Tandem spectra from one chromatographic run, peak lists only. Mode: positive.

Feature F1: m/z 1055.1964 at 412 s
1. 196.092 (4%)
2. 300.289 (5%)
3. 327.289 (5%)
4. 468.304 (10%)
5. 469.326 (5%)
6. 496.338 (7%)
7. 496.357 (8%)
8. 522.354 (100%)
9. 523.305 (6%)
10. 523.359 (21%)
11. 525.367 (5%)
12. 544.334 (37%)
13. 545.350 (9%)
14. 758.592 (7%)
15. 1043.697 (8%)
16. 1045.736 (5%)

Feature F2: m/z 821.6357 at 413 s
1. 104.106 (22%)
2. 184.073 (43%)
3. 185.079 (3%)
4. 504.355 (4%)
5. 505.344 (3%)
6. 520.341 (2%)
7. 522.356 (100%)
8. 523.359 (27%)
9. 524.362 (5%)

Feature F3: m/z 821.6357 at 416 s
1. 86.097 (3%)
2. 104.107 (20%)
3. 136.077 (4%)
4. 175.092 (2%)
5. 184.072 (53%)
6. 185.075 (3%)
7. 187.113 (3%)
8. 282.279 (6%)
9. 504.354 (6%)
10. 520.338 (4%)
11. 522.268 (2%)
12. 522.355 (100%)
13. 523.357 (27%)
14. 524.362 (6%)

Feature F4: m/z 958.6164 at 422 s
1. 104.106 (7%)
2. 184.073 (11%)
3. 258.105 (2%)
4. 341.315 (3%)
5. 431.258 (2%)
6. 492.344 (4%)
7. 508.372 (3%)
8. 509.379 (4%)
9. 510.200 (2%)
10. 510.357 (100%)
11. 511.288 (3%)
12. 511.358 (26%)
13. 512.323 (3%)
14. 512.361 (8%)
15. 548.372 (2%)
16. 570.351 (2%)

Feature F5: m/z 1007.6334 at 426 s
1. 341.305 (100%)
2. 342.308 (23%)
3. 343.307 (2%)
4. 482.324 (33%)
5. 483.326 (10%)
6. 526.312 (3%)

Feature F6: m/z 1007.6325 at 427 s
1. 106.051 (3%)
2. 184.073 (3%)
3. 341.305 (100%)
4. 342.308 (27%)
5. 343.310 (2%)
6. 421.271 (4%)
7. 464.318 (2%)
8. 482.325 (34%)
9. 483.330 (7%)
10. 496.338 (3%)
11. 508.303 (2%)
12. 522.354 (2%)
13. 526.318 (7%)
14. 527.319 (2%)

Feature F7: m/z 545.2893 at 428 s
1. 104.107 (12%)
2. 106.050 (10%)
3. 155.010 (7%)
4. 184.073 (100%)
5. 189.990 (5%)
6. 207.996 (35%)
7. 228.984 (5%)
8. 266.113 (4%)
9. 267.264 (5%)
10. 341.232 (4%)
11. 341.265 (5%)
12. 341.306 (63%)
13. 342.307 (15%)
14. 367.207 (5%)
15. 443.256 (16%)
16. 459.227 (6%)
17. 461.183 (4%)
18. 461.264 (64%)
19. 462.262 (4%)
20. 477.229 (32%)
21. 478.227 (9%)
22. 483.256 (5%)
23. 485.243 (4%)
24. 495.250 (4%)
25. 526.324 (4%)
26. 530.355 (5%)
27. 534.250 (16%)
28. 535.258 (5%)

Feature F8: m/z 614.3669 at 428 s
1. 96.055 (8%)
2. 98.103 (5%)
3. 109.102 (5%)
4. 112.079 (6%)
5. 112.115 (5%)
6. 122.059 (24%)
7. 137.059 (29%)
8. 140.071 (24%)
9. 158.082 (50%)
10. 159.084 (7%)
11. 162.052 (6%)
12. 163.074 (10%)
13. 176.092 (32%)
14. 177.093 (15%)
15. 191.109 (5%)
16. 200.141 (6%)
17. 205.122 (6%)
18. 220.038 (18%)
19. 274.133 (5%)
20. 277.077 (7%)
21. 294.078 (10%)
22. 311.147 (5%)
23. 341.305 (100%)
24. 342.314 (20%)
25. 347.123 (5%)
26. 441.335 (21%)
27. 542.325 (10%)
28. 560.338 (10%)

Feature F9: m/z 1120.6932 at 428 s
1. 88.040 (2%)
2. 106.051 (17%)
3. 260.052 (4%)
4. 341.306 (47%)
5. 342.306 (10%)
6. 343.315 (3%)
7. 354.302 (4%)
8. 421.219 (2%)
9. 421.276 (20%)
10. 422.274 (7%)
11. 508.306 (31%)
12. 509.311 (8%)
13. 526.316 (100%)
14. 527.320 (39%)
15. 528.321 (5%)

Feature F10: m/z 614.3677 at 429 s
1. 122.063 (20%)
2. 125.129 (8%)
3. 137.018 (8%)
4. 137.059 (86%)
5. 140.070 (41%)
6. 141.017 (14%)
7. 153.992 (8%)
8. 158.080 (50%)
9. 161.057 (8%)
10. 163.067 (8%)
11. 165.089 (9%)
12. 176.095 (37%)
13. 177.091 (65%)
14. 184.042 (8%)
15. 191.105 (32%)
16. 193.125 (9%)
17. 199.019 (17%)
18. 199.182 (8%)
19. 202.131 (13%)
20. 220.044 (17%)
21. 277.068 (20%)
22. 279.095 (11%)
23. 294.073 (22%)
24. 341.304 (100%)
25. 342.311 (28%)
26. 441.333 (36%)
27. 542.321 (16%)
28. 560.331 (11%)

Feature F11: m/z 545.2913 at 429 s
1. 95.079 (5%)
2. 104.108 (25%)
3. 110.019 (6%)
4. 125.002 (9%)
5. 146.980 (5%)
6. 155.013 (10%)
7. 184.072 (100%)
8. 185.077 (6%)
9. 189.994 (5%)
10. 208.000 (22%)
11. 260.050 (10%)
12. 337.269 (5%)
13. 341.252 (7%)
14. 341.306 (47%)
15. 342.319 (8%)
16. 365.297 (7%)
17. 421.264 (7%)
18. 443.247 (9%)
19. 459.188 (5%)
20. 461.264 (66%)
21. 462.256 (8%)
22. 477.207 (9%)
23. 477.247 (8%)
24. 478.232 (7%)
25. 486.266 (6%)
26. 513.249 (6%)
27. 530.356 (6%)
28. 535.258 (7%)

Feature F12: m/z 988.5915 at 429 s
1. 88.037 (5%)
2. 106.050 (17%)
3. 155.010 (9%)
4. 168.014 (4%)
5. 173.019 (5%)
6. 184.078 (10%)
7. 260.040 (8%)
8. 261.058 (4%)
9. 341.305 (100%)
10. 342.318 (15%)
11. 343.334 (4%)
12. 354.284 (10%)
13. 354.316 (9%)
14. 394.272 (5%)
15. 421.270 (32%)
16. 422.266 (5%)
17. 422.303 (9%)
18. 508.294 (28%)
19. 508.321 (20%)
20. 509.273 (7%)
21. 509.307 (6%)
22. 522.359 (4%)
23. 526.327 (41%)
24. 527.265 (5%)
25. 527.306 (12%)
26. 527.340 (11%)
27. 536.383 (5%)
28. 548.309 (7%)

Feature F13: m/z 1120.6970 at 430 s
1. 106.050 (12%)
2. 155.007 (5%)
3. 204.089 (5%)
4. 242.046 (4%)
5. 260.057 (6%)
6. 313.155 (27%)
7. 314.167 (4%)
8. 341.261 (4%)
9. 341.303 (42%)
10. 342.308 (10%)
11. 354.299 (5%)
12. 372.307 (5%)
13. 421.271 (35%)
14. 445.290 (4%)
15. 482.328 (6%)
16. 508.307 (29%)
17. 509.301 (9%)
18. 518.339 (5%)
19. 522.368 (4%)
20. 526.315 (100%)
21. 527.318 (31%)
22. 570.269 (4%)
23. 599.304 (6%)
24. 661.445 (4%)

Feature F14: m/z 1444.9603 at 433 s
1. 482.326 (60%)
2. 483.331 (12%)
3. 484.339 (3%)
4. 963.643 (100%)
5. 964.649 (50%)
6. 965.654 (13%)
7. 966.654 (2%)
8. 1444.963 (5%)

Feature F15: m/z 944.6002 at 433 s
1. 155.009 (3%)
2. 216.062 (7%)
3. 310.317 (7%)
4. 341.306 (100%)
5. 342.309 (21%)
6. 343.319 (2%)
7. 421.239 (3%)
8. 421.280 (8%)
9. 464.314 (40%)
10. 465.314 (9%)
11. 466.316 (2%)
12. 482.326 (98%)
13. 483.329 (23%)
14. 484.328 (5%)

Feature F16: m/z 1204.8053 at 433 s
1. 464.316 (3%)
2. 482.327 (100%)
3. 483.329 (24%)
4. 484.334 (6%)
5. 963.648 (32%)
6. 964.654 (16%)
7. 965.662 (5%)

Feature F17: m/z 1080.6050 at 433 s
1. 106.049 (2%)
2. 214.120 (4%)
3. 286.185 (2%)
4. 299.136 (8%)
5. 313.156 (100%)
6. 314.159 (16%)
7. 315.159 (3%)
8. 316.167 (3%)
9. 341.302 (9%)
10. 391.219 (2%)
11. 403.212 (2%)
12. 421.250 (3%)
13. 421.281 (3%)
14. 422.279 (2%)
15. 482.284 (4%)
16. 482.332 (19%)
17. 483.322 (6%)
18. 504.315 (3%)
19. 599.189 (3%)
20. 599.292 (12%)
21. 600.284 (6%)
22. 601.288 (3%)
23. 781.554 (3%)

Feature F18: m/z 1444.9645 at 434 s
1. 464.322 (4%)
2. 482.234 (3%)
3. 482.322 (70%)
4. 483.330 (14%)
5. 484.325 (4%)
6. 504.319 (3%)
7. 524.372 (6%)
8. 963.543 (3%)
9. 963.647 (100%)
10. 964.651 (43%)
11. 965.603 (4%)
12. 965.653 (10%)
13. 966.667 (3%)
14. 1444.969 (3%)

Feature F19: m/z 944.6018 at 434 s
1. 106.049 (2%)
2. 142.029 (3%)
3. 155.013 (3%)
4. 184.046 (3%)
5. 184.075 (20%)
6. 185.078 (4%)
7. 216.061 (12%)
8. 223.077 (2%)
9. 259.144 (2%)
10. 268.272 (3%)
11. 310.311 (7%)
12. 311.312 (2%)
13. 337.268 (6%)
14. 341.307 (99%)
15. 342.309 (23%)
16. 343.309 (4%)
17. 421.276 (12%)
18. 464.316 (33%)
19. 465.322 (7%)
20. 466.327 (3%)
21. 482.243 (3%)
22. 482.328 (100%)
23. 483.332 (27%)
24. 484.335 (4%)
25. 524.361 (3%)
26. 524.391 (4%)
27. 525.371 (7%)
28. 526.378 (2%)

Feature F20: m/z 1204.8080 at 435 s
1. 184.073 (5%)
2. 482.272 (12%)
3. 482.327 (100%)
4. 483.325 (27%)
5. 484.319 (6%)
6. 524.371 (11%)
7. 525.406 (6%)
8. 526.305 (8%)
9. 547.367 (6%)
10. 963.652 (21%)
11. 964.632 (6%)
12. 964.679 (9%)

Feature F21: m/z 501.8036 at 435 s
1. 98.106 (2%)
2. 120.969 (3%)
3. 131.082 (3%)
4. 164.008 (5%)
5. 169.113 (2%)
6. 176.950 (3%)
7. 176.992 (2%)
8. 183.044 (3%)
9. 186.075 (8%)
10. 195.004 (5%)
11. 234.997 (3%)
12. 308.948 (3%)
13. 341.256 (6%)
14. 341.306 (19%)
15. 342.310 (3%)
16. 381.301 (3%)
17. 443.256 (15%)
18. 461.263 (100%)
19. 462.265 (8%)
20. 477.245 (3%)
21. 499.240 (2%)
22. 499.346 (4%)

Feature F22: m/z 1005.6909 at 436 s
1. 184.075 (77%)
2. 185.079 (5%)
3. 341.305 (5%)
4. 464.324 (3%)
5. 482.328 (15%)
6. 487.282 (2%)
7. 524.375 (100%)
8. 525.379 (25%)
9. 526.378 (5%)
10. 546.357 (19%)
11. 547.366 (3%)

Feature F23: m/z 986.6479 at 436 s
1. 106.055 (2%)
2. 184.075 (100%)
3. 185.073 (7%)
4. 186.076 (4%)
5. 341.306 (6%)
6. 421.265 (3%)
7. 487.267 (2%)
8. 504.307 (5%)
9. 524.291 (3%)
10. 524.380 (63%)
11. 525.380 (22%)
12. 526.305 (5%)
13. 526.382 (4%)

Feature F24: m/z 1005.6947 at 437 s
1. 104.110 (12%)
2. 184.074 (93%)
3. 185.071 (5%)
4. 217.121 (5%)
5. 339.278 (4%)
6. 341.301 (10%)
7. 342.303 (8%)
8. 421.272 (6%)
9. 464.305 (8%)
10. 465.324 (6%)
11. 482.325 (47%)
12. 483.342 (10%)
13. 485.261 (6%)
14. 487.266 (4%)
15. 493.195 (4%)
16. 497.353 (4%)
17. 523.356 (5%)
18. 524.368 (100%)
19. 525.380 (32%)
20. 526.308 (7%)
21. 526.386 (4%)
22. 527.325 (4%)
23. 533.378 (4%)
24. 544.346 (5%)
25. 546.351 (56%)
26. 547.355 (11%)
27. 570.313 (4%)
28. 627.268 (4%)

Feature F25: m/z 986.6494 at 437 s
1. 104.109 (4%)
2. 106.053 (5%)
3. 184.074 (100%)
4. 185.077 (14%)
5. 215.165 (3%)
6. 219.038 (3%)
7. 337.218 (3%)
8. 341.309 (6%)
9. 342.311 (4%)
10. 421.280 (10%)
11. 504.317 (9%)
12. 508.324 (4%)
13. 520.337 (6%)
14. 522.378 (5%)
15. 523.328 (3%)
16. 523.376 (3%)
17. 524.371 (78%)
18. 525.321 (5%)
19. 525.378 (18%)
20. 526.283 (4%)
21. 526.329 (5%)
22. 526.383 (5%)
23. 527.306 (3%)
24. 546.326 (3%)
25. 546.370 (5%)
26. 564.275 (3%)
27. 626.431 (3%)
28. 636.448 (4%)

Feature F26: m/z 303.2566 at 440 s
1. 70.074 (2%)
2. 84.960 (2%)
3. 91.055 (100%)
4. 92.044 (3%)
5. 92.060 (5%)
6. 109.107 (3%)
7. 121.106 (2%)
8. 136.930 (3%)
9. 172.953 (3%)
10. 208.934 (2%)
11. 212.177 (3%)
12. 212.238 (69%)
13. 213.239 (12%)
14. 227.081 (2%)
15. 249.266 (4%)
16. 254.290 (4%)
17. 284.306 (2%)

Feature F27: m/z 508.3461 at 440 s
1. 93.070 (6%)
2. 94.073 (6%)
3. 96.087 (7%)
4. 97.065 (6%)
5. 97.101 (6%)
6. 98.988 (13%)
7. 104.106 (7%)
8. 111.097 (6%)
9. 114.111 (6%)
10. 123.119 (6%)
11. 137.133 (9%)
12. 155.009 (12%)
13. 177.984 (6%)
14. 184.076 (35%)
15. 185.080 (7%)
16. 198.060 (7%)
17. 216.059 (10%)
18. 223.061 (6%)
19. 224.999 (6%)
20. 227.185 (6%)
21. 241.026 (7%)
22. 336.326 (48%)
23. 337.271 (6%)
24. 347.212 (8%)
25. 367.252 (8%)
26. 367.322 (100%)
27. 368.284 (6%)
28. 368.328 (24%)

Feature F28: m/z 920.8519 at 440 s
1. 86.099 (14%)
2. 104.108 (12%)
3. 136.085 (13%)
4. 161.092 (23%)
5. 243.112 (12%)
6. 275.134 (15%)
7. 314.143 (10%)
8. 315.112 (8%)
9. 315.140 (7%)
10. 316.143 (7%)
11. 332.172 (22%)
12. 337.286 (12%)
13. 356.201 (13%)
14. 357.203 (8%)
15. 398.332 (21%)
16. 403.192 (12%)
17. 404.204 (9%)
18. 496.331 (12%)
19. 496.361 (11%)
20. 497.347 (7%)
21. 516.276 (7%)
22. 524.365 (7%)
23. 546.294 (12%)
24. 546.358 (100%)
25. 547.355 (28%)
26. 548.375 (11%)
27. 556.290 (9%)
28. 645.325 (15%)

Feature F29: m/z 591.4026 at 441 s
1. 98.984 (5%)
2. 104.111 (14%)
3. 110.068 (6%)
4. 111.126 (6%)
5. 112.127 (5%)
6. 131.033 (5%)
7. 141.022 (9%)
8. 149.137 (6%)
9. 151.080 (100%)
10. 152.075 (13%)
11. 153.085 (5%)
12. 165.089 (6%)
13. 175.084 (40%)
14. 176.080 (11%)
15. 177.094 (7%)
16. 191.110 (37%)
17. 192.113 (20%)
18. 205.103 (5%)
19. 209.093 (5%)
20. 217.087 (18%)
21. 217.133 (6%)
22. 218.097 (6%)
23. 259.166 (7%)
24. 318.248 (5%)
25. 327.116 (5%)
26. 415.367 (6%)
27. 483.393 (5%)
28. 555.401 (6%)

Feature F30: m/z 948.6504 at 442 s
1. 104.109 (10%)
2. 184.077 (17%)
3. 506.370 (4%)
4. 524.385 (100%)
5. 525.386 (29%)
6. 526.390 (4%)

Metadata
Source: Mus musculus
MS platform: maXis
Preparation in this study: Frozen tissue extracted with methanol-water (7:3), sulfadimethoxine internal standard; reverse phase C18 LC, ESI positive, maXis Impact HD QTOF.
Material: jejunum
Health: healthy
Treatment: gavage of Tyrosocholic acid
Method: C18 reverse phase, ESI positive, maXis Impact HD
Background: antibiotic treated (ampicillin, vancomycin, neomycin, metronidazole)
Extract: methanol-water (7:3)
Study: Antibiotic Mice All Tissue
